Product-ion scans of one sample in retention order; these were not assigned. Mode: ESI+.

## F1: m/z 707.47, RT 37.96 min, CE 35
317.36;35
335.28;11
485.55;12
503.42;12
521.47;27
539.53;12
577.67;21
595.52;999
596.62;230
689.54;20

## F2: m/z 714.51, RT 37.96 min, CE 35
573.47;999
574.51;382
600.71;29
601.62;27

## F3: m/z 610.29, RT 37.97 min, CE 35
174.14;37
192.23;29
195.15;188
214.12;20
224.18;26
236.17;90
237.13;14
288.36;16
333.46;19
337.04;31
348.33;34
365.22;138
366.26;41
368.36;109
369.27;26
380.38;26
381.33;18
395.37;36
396.63;145
397.29;938
398.41;270
399.38;25
413.26;21
434.27;25
436.21;133
437.28;39
448.29;999
449.30;261
450.25;49
560.36;15
577.37;275
578.38;83
579.45;14
580.32;17
592.36;44
593.26;17

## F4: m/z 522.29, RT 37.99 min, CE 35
337.32;999
338.30;125
350.32;10
502.45;13
504.17;77
505.24;16

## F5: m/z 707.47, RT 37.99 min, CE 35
317.37;29
521.42;19
539.57;12
540.51;12
559.33;13
577.53;28
595.44;999
596.46;226
597.09;10
613.50;29
614.61;15
689.58;21

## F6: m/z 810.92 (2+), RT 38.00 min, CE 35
308.34;35
421.31;14
538.32;23
555.38;17
611.49;14
658.16;27
666.12;164
667.05;44
671.30;22
680.08;667
681.08;155
682.14;16
722.38;113
723.01;123
723.96;16
727.40;27
728.52;52
736.63;999
737.54;265
787.92;82
788.60;103
789.57;32
793.32;87
794.12;23
994.45;43
995.42;25
1065.46;102
1066.50;63
1136.82;13
1164.62;210
1165.61;134
1166.74;28
1221.68;102
1222.62;73
1223.69;32
1358.55;18

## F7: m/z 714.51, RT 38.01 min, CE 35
571.56;15
573.47;999
574.55;401
600.58;22
601.44;17

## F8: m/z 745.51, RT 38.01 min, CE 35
299.40;31
313.33;42
317.19;147
335.48;103
343.57;42
373.51;30
392.64;50
415.02;43
415.65;33
426.82;35
439.36;33
467.24;99
527.29;61
556.28;38
566.66;42
571.25;95
573.02;289
573.63;999
574.66;124
591.65;55
601.79;108
602.59;69
608.28;66
609.48;129
616.14;60
634.29;38
639.98;138
654.69;66
658.57;41
665.97;32
684.88;39
688.40;29
694.45;61
697.57;125
711.63;39
727.10;370

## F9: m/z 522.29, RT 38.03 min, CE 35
337.38;999
338.42;124
502.37;22
504.21;91
505.43;10

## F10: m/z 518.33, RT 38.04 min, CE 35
184.13;429
185.14;18
500.36;999
501.45;250

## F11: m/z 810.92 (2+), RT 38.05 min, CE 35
290.37;33
308.29;71
364.46;20
421.27;22
456.38;40
538.28;27
609.17;22
665.83;177
666.65;141
671.19;42
680.09;999
681.13;172
722.62;230
723.56;54
727.68;83
728.65;35
736.33;957
737.17;928
763.73;20
787.96;157
788.61;128
793.32;146
794.28;55
994.53;68
995.56;21
1037.59;25
1065.50;131
1066.58;69
1136.61;24
1164.57;310
1165.53;194
1166.69;58
1221.56;115
1222.56;99
1223.61;38
1224.61;27

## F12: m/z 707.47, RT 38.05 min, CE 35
316.76;14
317.48;19
577.52;19
595.49;999
596.59;245
613.71;22
689.33;20

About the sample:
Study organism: Solanum melongena
Mass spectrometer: LTQ-FT (Thermo Fisher Scientific)
Sample: cultivar: Senryounigou; tissue: flesh of fruit; organism: Solanum melongena
Study: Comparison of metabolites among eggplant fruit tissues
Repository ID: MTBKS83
